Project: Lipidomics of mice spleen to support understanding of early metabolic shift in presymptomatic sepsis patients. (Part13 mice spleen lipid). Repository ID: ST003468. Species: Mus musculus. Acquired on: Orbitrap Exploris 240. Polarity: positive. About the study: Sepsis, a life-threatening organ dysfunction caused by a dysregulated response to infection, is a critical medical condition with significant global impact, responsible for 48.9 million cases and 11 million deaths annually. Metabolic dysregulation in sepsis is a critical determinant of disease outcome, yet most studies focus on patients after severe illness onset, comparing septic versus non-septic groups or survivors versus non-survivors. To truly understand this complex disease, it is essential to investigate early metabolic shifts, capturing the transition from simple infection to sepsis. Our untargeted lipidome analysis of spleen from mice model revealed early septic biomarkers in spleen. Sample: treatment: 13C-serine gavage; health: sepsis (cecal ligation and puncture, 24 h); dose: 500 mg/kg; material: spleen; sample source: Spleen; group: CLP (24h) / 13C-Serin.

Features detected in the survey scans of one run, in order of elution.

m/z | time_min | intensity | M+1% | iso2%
784.578 | 13.25 | 4.0e5 | - | -
787.577 | 13.25 | 3.8e5 | - | -
759.778 | 13.25 | 3.4e5 | - | -
799.669 | 13.26 | 1.5e6 | 53 | -
821.728 | 13.26 | 9.7e5 | - | -
821.605 | 13.26 | 8.8e5 | - | -
861.631 | 13.26 | 8.3e5 | - | -
808.594 | 13.26 | 7.7e5 | - | -
829.109 | 13.26 | 5.9e5 | - | -
797.838 | 13.26 | 5.8e5 | - | -
825.358 | 13.26 | 5.5e5 | - | -
766.342 | 13.26 | 5.4e5 | - | -
750.219 | 13.26 | 5.2e5 | - | -
1125.833 | 13.26 | 5.1e5 | - | -
371.240 | 13.26 | 3.2e5 | - | -
780.590 | 13.27 | 1.5e6 | 46 | -
790.584 | 13.27 | 1.1e6 | - | -
808.843 | 13.27 | 8.1e5 | - | -
767.898 | 13.27 | 7.1e5 | - | -
777.827 | 13.27 | 6.7e5 | - | -
774.568 | 13.27 | 6.1e5 | - | -
752.558 | 13.27 | 5.7e5 | - | -
797.712 | 13.27 | 5.6e5 | - | -
821.355 | 13.27 | 5.0e5 | - | -
841.369 | 13.27 | 4.9e5 | - | -
785.691 | 13.27 | 4.6e5 | - | -
835.869 | 13.27 | 4.3e5 | 99 | -
904.275 | 13.27 | 4.0e5 | - | -
894.660 | 13.27 | 4.0e5 | - | -
764.898 | 13.27 | 3.8e5 | - | -
772.787 | 13.27 | 3.7e5 | - | -
865.636 | 13.27 | 3.7e5 | - | -
834.366 | 13.27 | 3.4e5 | - | -
803.590 | 13.28 | 1.3e6 | - | -
773.654 | 13.28 | 1.0e6 | 50 | -
798.592 | 13.28 | 9.1e5 | - | -
822.603 | 13.28 | 7.7e5 | 62 | -
863.634 | 13.28 | 6.5e5 | - | -
810.471 | 13.28 | 6.2e5 | - | -
817.851 | 13.28 | 5.7e5 | - | -
763.007 | 13.28 | 5.5e5 | - | -
823.479 | 13.28 | 5.5e5 | - | -
817.722 | 13.28 | 5.4e5 | - | -
812.348 | 13.28 | 5.4e5 | - | -
795.963 | 13.28 | 5.4e5 | - | -
1297.345 | 13.28 | 5.3e5 | 102 | -
785.915 | 13.28 | 5.2e5 | - | -
823.355 | 13.28 | 5.2e5 | - | -
927.689 | 13.28 | 5.0e5 | - | -
828.860 | 13.28 | 5.0e5 | - | -
836.115 | 13.28 | 4.8e5 | - | -
746.888 | 13.28 | 4.7e5 | - | -
915.677 | 13.28 | 4.6e5 | - | -
821.979 | 13.28 | 4.2e5 | - | -
777.949 | 13.28 | 4.0e5 | - | -
781.020 | 13.28 | 3.9e5 | - | -
834.485 | 13.28 | 3.8e5 | - | -
817.978 | 13.28 | 3.6e5 | - | -
757.227 | 13.28 | 3.5e5 | - | -
866.888 | 13.28 | 3.3e5 | - | -
785.581 | 13.30 | 8.3e5 | - | -
990.237 | 13.30 | 6.8e5 | - | -
1061.255 | 13.30 | 6.5e5 | - | -
892.661 | 13.30 | 6.3e5 | - | -
815.974 | 13.30 | 6.3e5 | 94 | -
813.976 | 13.30 | 6.3e5 | - | -
784.953 | 13.30 | 5.7e5 | - | -
794.209 | 13.30 | 5.7e5 | - | -
753.221 | 13.30 | 5.7e5 | - | -
774.454 | 13.30 | 5.3e5 | - | -
766.234 | 13.30 | 5.2e5 | - | -
779.128 | 13.30 | 5.2e5 | - | -
762.896 | 13.30 | 5.1e5 | - | -
793.915 | 13.30 | 4.9e5 | - | -
792.139 | 13.30 | 4.7e5 | - | -
870.640 | 13.30 | 4.7e5 | - | -
837.866 | 13.30 | 4.7e5 | - | -
810.846 | 13.30 | 4.6e5 | - | -
857.635 | 13.30 | 4.5e5 | - | -
863.505 | 13.30 | 4.4e5 | - | -
771.123 | 13.30 | 4.2e5 | - | -
992.739 | 13.30 | 4.2e5 | - | -
856.129 | 13.30 | 4.2e5 | - | -
843.496 | 13.30 | 4.1e5 | - | -
761.342 | 13.30 | 4.0e5 | - | -
850.373 | 13.30 | 3.7e5 | - | -
792.210 | 13.30 | 3.7e5 | - | -
856.006 | 13.30 | 3.7e5 | - | -
1067.790 | 13.30 | 3.6e5 | - | -
748.443 | 13.30 | 3.6e5 | - | -
946.694 | 13.30 | 3.4e5 | - | -
869.012 | 13.30 | 3.2e5 | - | -
939.301 | 13.30 | 2.6e5 | - | -
808.666 | 13.31 | 1.8e6 | 56 | -
830.650 | 13.31 | 1.6e6 | 60 | -
782.242 | 13.31 | 7.2e5 | - | -
826.858 | 13.31 | 7.0e5 | - | -
819.603 | 13.31 | 6.9e5 | - | -
776.617 | 13.31 | 6.9e5 | - | -
780.797 | 13.31 | 6.1e5 | - | -
823.229 | 13.31 | 5.5e5 | - | -
786.956 | 13.31 | 5.3e5 | - | -
824.984 | 13.31 | 5.1e5 | - | -
839.742 | 13.31 | 4.9e5 | - | -
761.226 | 13.31 | 4.8e5 | - | -
812.225 | 13.31 | 4.8e5 | - | -
1169.363 | 13.31 | 4.8e5 | - | -
738.878 | 13.31 | 4.6e5 | - | -
832.237 | 13.31 | 4.3e5 | 107 | -
872.513 | 13.31 | 4.2e5 | - | -
767.678 | 13.31 | 4.1e5 | - | -
1154.852 | 13.31 | 4.1e5 | - | -
828.734 | 13.31 | 4.1e5 | - | -
843.243 | 13.31 | 4.1e5 | - | -
843.119 | 13.31 | 3.9e5 | - | -
740.436 | 13.31 | 3.8e5 | - | -
775.908 | 13.31 | 3.8e5 | - | -
812.100 | 13.31 | 3.4e5 | - | -
759.451 | 13.31 | 2.7e5 | - | -
806.600 | 13.32 | 1.1e6 | - | -
772.578 | 13.32 | 7.2e5 | 60 | -
859.505 | 13.32 | 6.8e5 | - | -
790.361 | 13.32 | 6.7e5 | - | -
846.624 | 13.32 | 6.4e5 | - | -
814.223 | 13.32 | 6.4e5 | - | -
783.911 | 13.32 | 6.1e5 | - | -
852.625 | 13.32 | 5.7e5 | - | -
784.021 | 13.32 | 5.5e5 | - | -
861.508 | 13.32 | 5.3e5 | - | -
795.256 | 13.32 | 5.3e5 | 109 | -
826.735 | 13.32 | 5.0e5 | - | -
848.746 | 13.32 | 5.0e5 | - | -
830.363 | 13.32 | 4.6e5 | - | -
830.733 | 13.32 | 4.6e5 | - | -
772.680 | 13.32 | 4.5e5 | - | -
835.990 | 13.32 | 4.4e5 | - | -
854.379 | 13.32 | 4.3e5 | - | -
877.644 | 13.32 | 4.0e5 | - | -
767.786 | 13.32 | 3.9e5 | - | -
793.697 | 13.32 | 3.9e5 | - | -
846.995 | 13.32 | 3.9e5 | - | -
939.100 | 13.32 | 3.8e5 | - | -
1184.126 | 13.32 | 3.7e5 | - | -
850.498 | 13.32 | 3.6e5 | - | -
769.234 | 13.32 | 3.6e5 | - | -
1183.875 | 13.32 | 3.5e5 | - | -
786.913 | 13.32 | 3.5e5 | 125 | -
855.878 | 13.32 | 3.1e5 | - | -
790.472 | 13.33 | 5.8e5 | - | -
772.458 | 13.33 | 5.7e5 | - | -
779.243 | 13.33 | 5.7e5 | - | -
781.582 | 13.33 | 5.5e5 | - | -
824.608 | 13.33 | 5.5e5 | - | -
830.488 | 13.33 | 4.1e5 | - | -
826.611 | 13.33 | 4.0e5 | - | -
789.026 | 13.33 | 4.0e5 | - | -
809.929 | 13.33 | 3.7e5 | - | -
799.341 | 13.33 | 3.7e5 | - | -
825.656 | 13.33 | 3.6e5 | - | -
784.131 | 13.33 | 3.4e5 | - | -
815.854 | 13.33 | 3.2e5 | - | -
795.032 | 13.33 | 3.0e5 | - | -
644.598 | 13.34 | 9.4e5 | 51 | -
788.579 | 13.34 | 8.4e5 | - | -
819.488 | 13.34 | 6.3e5 | - | -
962.516 | 13.34 | 5.6e5 | - | -
792.027 | 13.34 | 5.5e5 | - | -
793.583 | 13.34 | 5.5e5 | - | -
804.929 | 13.34 | 5.5e5 | 99 | -
796.697 | 13.34 | 5.3e5 | - | -
787.026 | 13.34 | 4.6e5 | - | -
973.721 | 13.34 | 4.3e5 | - | -
780.465 | 13.34 | 4.3e5 | - | -
774.126 | 13.34 | 4.1e5 | - | -
636.556 | 13.34 | 4.0e5 | - | -
779.020 | 13.34 | 3.9e5 | - | -
808.474 | 13.34 | 3.9e5 | - | -
790.250 | 13.34 | 3.6e5 | - | -
973.922 | 13.34 | 3.5e5 | - | -
951.109 | 13.34 | 3.2e5 | - | -
756.337 | 13.34 | 3.0e5 | - | -
819.271 | 13.34 | 2.6e5 | - | -
906.668 | 13.34 | 2.5e5 | - | -
610.540 | 13.35 | 1.8e6 | 42 | -
605.585 | 13.35 | 1.1e6 | 34 | -
626.515 | 13.35 | 7.8e5 | - | -
814.598 | 13.35 | 5.8e5 | - | -
666.580 | 13.35 | 5.4e5 | - | -
848.507 | 13.35 | 5.2e5 | - | -
570.547 | 13.35 | 4.7e5 | - | -
816.157 | 13.35 | 4.6e5 | - | -
852.250 | 13.35 | 4.5e5 | - | -
771.013 | 13.35 | 4.1e5 | - | -
803.093 | 13.35 | 4.0e5 | - | -
775.684 | 13.35 | 2.9e5 | - | -
813.044 | 13.35 | 2.8e5 | - | -
775.573 | 13.36 | 7.1e5 | - | -
610.625 | 13.36 | 5.6e5 | - | -
892.297 | 13.36 | 4.7e5 | - | -
799.922 | 13.36 | 4.6e5 | - | -
806.480 | 13.36 | 4.5e5 | - | -
814.776 | 13.36 | 3.7e5 | - | -
804.710 | 13.36 | 3.7e5 | - | -
785.248 | 13.36 | 3.5e5 | - | -
1223.249 | 13.36 | 3.4e5 | 86 | -
974.127 | 13.36 | 3.4e5 | - | -
824.732 | 13.36 | 3.3e5 | - | -
587.549 | 13.36 | 3.1e5 | - | -
822.820 | 13.36 | 2.8e5 | - | -
565.567 | 13.37 | 1.3e6 | 47 | -
638.656 | 13.37 | 1.2e6 | 53 | -
802.632 | 13.37 | 7.4e5 | 44 | -
824.278 | 13.37 | 7.1e5 | - | -
1162.285 | 13.37 | 5.9e5 | - | -
848.622 | 13.37 | 5.8e5 | - | -
985.730 | 13.37 | 5.1e5 | - | -
950.701 | 13.37 | 5.1e5 | - | -
834.117 | 13.37 | 5.0e5 | - | -
893.301 | 13.37 | 4.7e5 | 80 | -
813.601 | 13.37 | 4.5e5 | - | -
795.143 | 13.37 | 4.5e5 | - | -
832.115 | 13.37 | 4.0e5 | - | -
1069.130 | 13.37 | 3.5e5 | - | -
835.498 | 13.37 | 3.1e5 | - | -
842.872 | 13.37 | 2.9e5 | - | -
852.127 | 13.37 | 2.8e5 | - | -
985.933 | 13.37 | 2.7e5 | - | -
570.458 | 13.37 | 2.7e5 | - | -
1050.151 | 13.38 | 1.1e6 | - | -
863.142 | 13.38 | 4.3e5 | - | -
1027.180 | 13.38 | 4.0e5 | 94 | 93
1241.917 | 13.38 | 3.3e5 | - | -
1256.185 | 13.38 | 3.0e5 | 89 | -
297.082 | 13.38 | 2.6e5 | - | -
1132.275 | 13.38 | 2.5e5 | 103 | -
1086.250 | 13.39 | 1.6e6 | 103 | 91
833.610 | 13.39 | 5.4e5 | 102 | -
1008.950 | 13.39 | 4.7e5 | - | -
778.579 | 13.39 | 4.7e5 | - | -
1008.747 | 13.39 | 4.5e5 | - | -
791.586 | 13.39 | 3.9e5 | - | -
1008.549 | 13.39 | 3.5e5 | - | -
843.963 | 13.39 | 3.1e5 | - | -
1020.760 | 13.39 | 2.9e5 | - | -
1255.280 | 13.39 | 2.8e5 | - | -
1138.252 | 13.40 | 2.0e6 | 45 | 23
1193.315 | 13.40 | 1.8e6 | 63 | 34
758.222 | 13.40 | 1.6e6 | 74 | 60
1051.154 | 13.40 | 1.2e6 | 65 | 42
802.572 | 13.40 | 1.1e6 | 51 | -
1049.155 | 13.40 | 9.2e5 | - | -
1067.131 | 13.40 | 7.6e5 | 67 | -
1163.285 | 13.40 | 7.1e5 | 85 | 64
1065.133 | 13.40 | 6.6e5 | 104 | -
804.489 | 13.40 | 6.1e5 | - | -
853.469 | 13.40 | 3.6e5 | - | -
824.554 | 13.40 | 3.5e5 | - | -
1256.928 | 13.40 | 3.0e5 | - | -
1020.357 | 13.40 | 2.9e5 | - | -
725.832 | 13.40 | 2.9e5 | - | -
717.538 | 13.40 | 2.5e5 | - | -
844.641 | 13.40 | 2.3e5 | - | -
1197.220 | 13.42 | 1.3e6 | - | -
804.592 | 13.42 | 1.3e6 | - | -
800.268 | 13.42 | 5.0e5 | - | -
800.673 | 13.42 | 4.9e5 | - | -
1199.220 | 13.42 | 4.2e5 | - | -
853.302 | 13.42 | 3.4e5 | - | -
742.271 | 13.42 | 3.0e5 | - | -
767.572 | 13.42 | 2.9e5 | - | -
840.648 | 13.42 | 2.6e5 | - | -
1270.938 | 13.42 | 2.5e5 | 101 | -
670.222 | 13.43 | 5.1e5 | 66 | -
1032.168 | 13.43 | 4.6e5 | - | -
875.645 | 13.43 | 3.2e5 | - | -
862.975 | 13.43 | 3.0e5 | - | -
807.601 | 13.43 | 3.0e5 | - | -
882.158 | 13.43 | 2.5e5 | 113 | -
610.184 | 13.43 | 2.4e5 | - | -
649.517 | 13.44 | 1.1e6 | 50 | -
644.561 | 13.44 | 9.7e5 | 39 | -
665.492 | 13.44 | 6.4e5 | 51 | -
1043.575 | 13.44 | 4.7e5 | - | -
627.535 | 13.44 | 4.1e5 | - | -
1043.774 | 13.44 | 3.5e5 | - | -
1066.992 | 13.44 | 3.2e5 | - | -
1055.584 | 13.44 | 3.0e5 | - | -
1224.331 | 13.44 | 2.7e5 | - | -
1285.699 | 13.44 | 2.5e5 | - | -
1314.721 | 13.44 | 2.5e5 | - | -
853.136 | 13.44 | 2.0e5 | - | -
1314.468 | 13.44 | 1.9e5 | - | -
1328.980 | 13.44 | 1.8e5 | - | -
774.637 | 13.45 | 1.4e6 | 46 | -
866.663 | 13.45 | 1.3e6 | 55 | -
1066.792 | 13.45 | 3.8e5 | - | -
1078.600 | 13.45 | 2.7e5 | - | -
1043.975 | 13.45 | 2.7e5 | - | -
971.298 | 13.45 | 2.3e5 | - | -
496.421 | 13.45 | 2.1e5 | - | -
1090.206 | 13.46 | 3.6e5 | - | -
1055.385 | 13.46 | 3.5e5 | - | -
767.289 | 13.46 | 3.1e5 | - | -
1020.558 | 13.46 | 3.0e5 | - | -
851.267 | 13.46 | 2.8e5 | - | -
1055.185 | 13.46 | 2.7e5 | - | -
911.513 | 13.46 | 2.5e5 | - | -
882.492 | 13.46 | 2.4e5 | - | -
892.164 | 13.46 | 2.2e5 | 113 | -
759.141 | 13.46 | 1.9e5 | - | -
224.128 | 13.47 | 3.3e5 | - | -
783.873 | 13.47 | 2.9e5 | - | -
1090.408 | 13.47 | 2.8e5 | - | -
775.724 | 13.47 | 2.7e5 | - | -
1078.398 | 13.47 | 2.6e5 | - | -
901.839 | 13.47 | 2.6e5 | - | -
1299.958 | 13.47 | 2.5e5 | - | -
368.425 | 13.48 | 6.1e5 | - | -
670.577 | 13.48 | 5.9e5 | 50 | -
675.533 | 13.48 | 5.2e5 | 53 | -
1113.223 | 13.48 | 3.3e5 | - | -
622.614 | 13.48 | 3.2e5 | - | -
691.506 | 13.48 | 3.2e5 | - | -
1102.017 | 13.48 | 3.0e5 | - | -
1101.817 | 13.48 | 3.0e5 | - | -
1113.427 | 13.48 | 2.4e5 | - | -
775.438 | 13.48 | 2.4e5 | - | -
921.184 | 13.48 | 2.2e5 | - | -
1343.490 | 13.48 | 2.1e5 | - | -
580.567 | 13.48 | 2.0e5 | - | -
930.861 | 13.48 | 2.0e5 | - | -
760.463 | 13.48 | 1.8e5 | - | -
792.450 | 13.48 | 1.8e5 | - | -
536.165 | 13.48 | 1.8e5 | - | -
911.677 | 13.48 | 1.8e5 | - | -
718.611 | 13.48 | 1.7e5 | - | -
1209.274 | 13.48 | 1.6e5 | - | -
967.212 | 13.49 | 1.8e6 | 93 | 84
1119.224 | 13.49 | 7.6e5 | 80 | 59
1176.290 | 13.49 | 7.1e5 | 96 | 74
1086.347 | 13.49 | 4.9e5 | 48 | -
1140.207 | 13.49 | 4.8e5 | 88 | 58
1011.251 | 13.49 | 4.7e5 | - | -
877.159 | 13.49 | 4.6e5 | 66 | -
704.559 | 13.49 | 4.4e5 | - | -
1084.345 | 13.49 | 3.7e5 | 90 | -
1025.261 | 13.49 | 3.6e5 | - | -
930.691 | 13.49 | 3.3e5 | - | -
1010.252 | 13.49 | 3.0e5 | - | -
1101.613 | 13.49 | 2.7e5 | - | -
1124.832 | 13.49 | 2.7e5 | - | -
758.854 | 13.49 | 2.5e5 | - | -
808.749 | 13.49 | 2.2e5 | - | -
1329.229 | 13.49 | 2.2e5 | - | -
1125.031 | 13.49 | 2.0e5 | - | -
220.935 | 13.49 | 1.8e5 | - | -
940.698 | 13.49 | 1.7e5 | - | -
625.237 | 13.49 | 1.6e5 | - | -
1118.223 | 13.50 | 6.2e5 | - | -
288.922 | 13.50 | 4.0e5 | - | -
1155.182 | 13.50 | 3.7e5 | 57 | -
1136.439 | 13.50 | 3.2e5 | - | -
1078.800 | 13.50 | 3.2e5 | - | -
911.848 | 13.50 | 3.0e5 | - | -
1174.286 | 13.50 | 2.8e5 | - | -
1090.008 | 13.50 | 2.7e5 | - | -
1113.827 | 13.50 | 2.2e5 | - | -
1125.434 | 13.50 | 2.1e5 | - | -
616.463 | 13.50 | 2.1e5 | - | -
685.204 | 13.50 | 2.1e5 | - | -
1136.641 | 13.50 | 2.0e5 | - | -
372.102 | 13.50 | 2.0e5 | - | -
295.957 | 13.50 | 1.9e5 | - | -
850.670 | 13.51 | 9.5e5 | 64 | -
850.271 | 13.51 | 5.1e5 | - | -
686.440 | 13.51 | 4.6e5 | 31 | -
950.201 | 13.51 | 3.9e5 | - | -
1125.233 | 13.51 | 3.3e5 | - | -
537.535 | 13.51 | 3.2e5 | - | -
1286.272 | 13.51 | 2.9e5 | - | -
1148.251 | 13.51 | 2.5e5 | - | -
1160.261 | 13.51 | 2.2e5 | - | -
426.343 | 13.51 | 1.6e5 | - | -
782.607 | 13.53 | 1.7e6 | 48 | 14
824.653 | 13.53 | 1.4e6 | 56 | -
862.287 | 13.53 | 1.3e6 | 79 | 74
569.434 | 13.53 | 9.0e5 | 46 | -
998.293 | 13.53 | 7.6e5 | 88 | 80
475.415 | 13.53 | 3.7e5 | - | -
1448.159 | 13.53 | 3.2e5 | 72 | -
964.780 | 13.53 | 2.8e5 | 66 | -
707.500 | 13.53 | 2.4e5 | - | -
981.334 | 13.54 | 1.7e6 | 80 | 49
980.332 | 13.54 | 1.7e6 | - | -
817.192 | 13.54 | 1.5e6 | 73 | 60
945.200 | 13.54 | 1.2e6 | 74 | 71
931.223 | 13.54 | 8.1e5 | 51 | -
930.223 | 13.54 | 5.9e5 | - | -
1254.279 | 13.54 | 5.8e5 | - | -
929.222 | 13.54 | 5.4e5 | - | -
